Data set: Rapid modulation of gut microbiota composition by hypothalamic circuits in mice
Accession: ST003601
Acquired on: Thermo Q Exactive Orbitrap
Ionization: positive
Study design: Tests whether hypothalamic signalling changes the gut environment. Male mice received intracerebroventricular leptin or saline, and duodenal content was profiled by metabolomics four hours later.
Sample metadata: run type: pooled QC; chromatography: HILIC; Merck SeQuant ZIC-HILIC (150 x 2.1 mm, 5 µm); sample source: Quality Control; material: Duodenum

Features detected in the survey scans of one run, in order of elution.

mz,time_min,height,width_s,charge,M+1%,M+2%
87.0553,11.32,1.3e5,22,-,-,-
124.0790,11.32,1.0e5,19,-,-,-
75.0554,11.32,5.6e4,80,-,-,-
136.0479,11.37,9.0e5,22,-,-,-
407.2286,11.37,2.4e5,22,-,-,-
133.0319,11.37,1.7e5,22,-,-,-
377.3239,11.37,8.9e4,154,-,-,-
344.2274,11.37,7.6e4,54,-,-,-
189.1233,11.43,1.3e6,13,-,-,-
132.0658,11.43,9.0e5,29,-,-,-
205.1183,11.43,3.0e5,13,-,-,-
156.9637,11.43,1.7e5,16,-,-,-
91.0613,11.43,5.0e4,19,-,-,-
122.0635,11.48,7.3e5,13,-,-,-
192.0243,11.48,6.6e5,19,-,-,-
92.0165,11.48,2.6e5,13,-,-,-
66.0340,11.48,2.5e5,13,-,-,-
188.1281,11.48,1.9e5,19,-,-,-
129.1047,11.48,1.6e5,23,-,-,-
106.0527,11.48,9.9e4,42,-,-,-
270.1446,11.48,8.8e4,13,-,-,-
124.0588,11.48,7.4e4,116,-,-,-
184.9856,11.48,6.2e4,16,-,-,-
83.0495,11.48,5.5e4,58,-,-,-
97.0635,11.48,4.6e4,344,-,-,-
183.1129,11.48,4.3e4,13,-,-,-
127.1231,11.48,3.9e4,19,-,-,-
84.0443,11.53,4.9e5,10,-,-,-
243.1828,11.53,4.4e5,16,2,35,-
227.1251,11.53,3.5e5,19,-,-,-
114.0616,11.53,2.6e5,13,-,-,-
485.3587,11.53,1.9e5,16,-,-,-
171.0764,11.53,1.7e5,10,-,-,-
136.0758,11.53,1.0e5,19,-,-,-
157.1084,11.53,5.4e4,13,-,-,-
348.0701,11.59,8.0e5,13,-,-,-
72.0809,11.59,6.6e5,19,-,-,-
219.0975,11.59,2.1e5,13,-,-,-
191.1026,11.59,1.8e5,16,-,-,-
114.0328,11.59,1.2e5,35,-,-,-
147.1153,11.59,7.5e4,13,-,-,-
158.0681,11.59,3.8e4,26,-,-,-
374.0367,11.64,1.1e6,10,-,-,-
122.0714,11.64,4.3e5,19,-,-,-
214.0063,11.64,2.6e5,16,-,-,-
144.0478,11.64,1.5e5,16,-,-,-
140.0685,11.64,8.4e4,39,-,-,-
838.8388,11.69,5.0e5,13,-,-,-
90.9797,11.69,4.8e5,13,-,-,-
90.9741,11.69,4.0e5,16,-,-,-
370.0521,11.69,2.7e5,19,-,-,-
134.0188,11.69,1.4e5,16,-,-,-
105.0145,11.69,1.1e5,19,-,-,-
122.0595,11.69,7.5e4,68,-,-,-
148.9354,11.69,4.3e4,16,-,-,-
150.1278,11.69,4.1e4,45,-,-,-
311.9286,11.69,3.9e4,19,-,-,-
122.0844,11.75,1.3e6,13,-,-,-
702.8638,11.75,1.2e6,13,-,-,-
240.9670,11.75,1.1e6,13,-,-,-
231.1703,11.75,1.1e6,16,-,-,-
308.9544,11.75,8.6e5,13,-,-,-
770.8509,11.75,8.0e5,13,-,-,-
64.0179,11.75,7.8e5,10,-,-,-
376.9417,11.75,6.8e5,13,-,-,-
199.9907,11.75,6.4e5,13,-,-,-
444.9295,11.75,5.2e5,13,-,-,-
65.0130,11.75,5.0e5,22,-,-,-
64.0297,11.75,3.9e5,16,-,-,-
82.0264,11.75,1.6e5,16,-,-,-
64.0191,11.75,1.5e5,16,-,-,-
204.0356,11.75,1.1e5,16,-,-,-
178.9927,11.75,6.3e4,55,-,-,-
136.0427,11.75,5.3e4,97,-,-,-
230.0957,11.80,5.6e5,13,-,-,-
64.0019,11.80,2.5e5,10,-,-,-
64.0187,11.80,1.9e5,13,-,-,-
158.9729,11.80,9.0e4,13,-,-,-
90.9809,11.80,7.9e4,16,-,-,-
74.0713,11.80,6.1e4,106,-,-,-
114.0570,11.80,6.1e4,23,-,-,-
299.1828,11.80,4.1e4,32,-,-,-
114.0774,11.80,3.1e4,35,-,-,-
259.0276,11.85,1.0e6,13,-,-,-
327.0149,11.85,7.4e5,13,-,-,-
391.9525,11.85,5.2e5,13,-,-,-
169.0583,11.85,3.0e5,10,-,-,-
217.1047,11.85,9.7e4,32,-,-,-
342.0694,11.85,5.4e4,13,-,-,-
117.0658,11.91,1.2e6,10,-,-,-
114.0618,11.91,3.4e5,39,-,-,-
76.0413,11.91,3.1e5,10,-,-,-
77.0364,11.91,1.8e5,29,-,-,-
146.1652,11.91,1.8e5,61,-,-,-
114.0987,11.91,1.3e5,68,-,-,-
76.0573,11.91,1.3e5,10,-,-,-
76.0424,11.91,1.2e5,13,-,-,-
137.0514,11.91,1.1e5,61,-,-,-
76.0220,11.91,1.1e5,13,-,-,-
160.0757,11.91,1.0e5,77,-,-,-
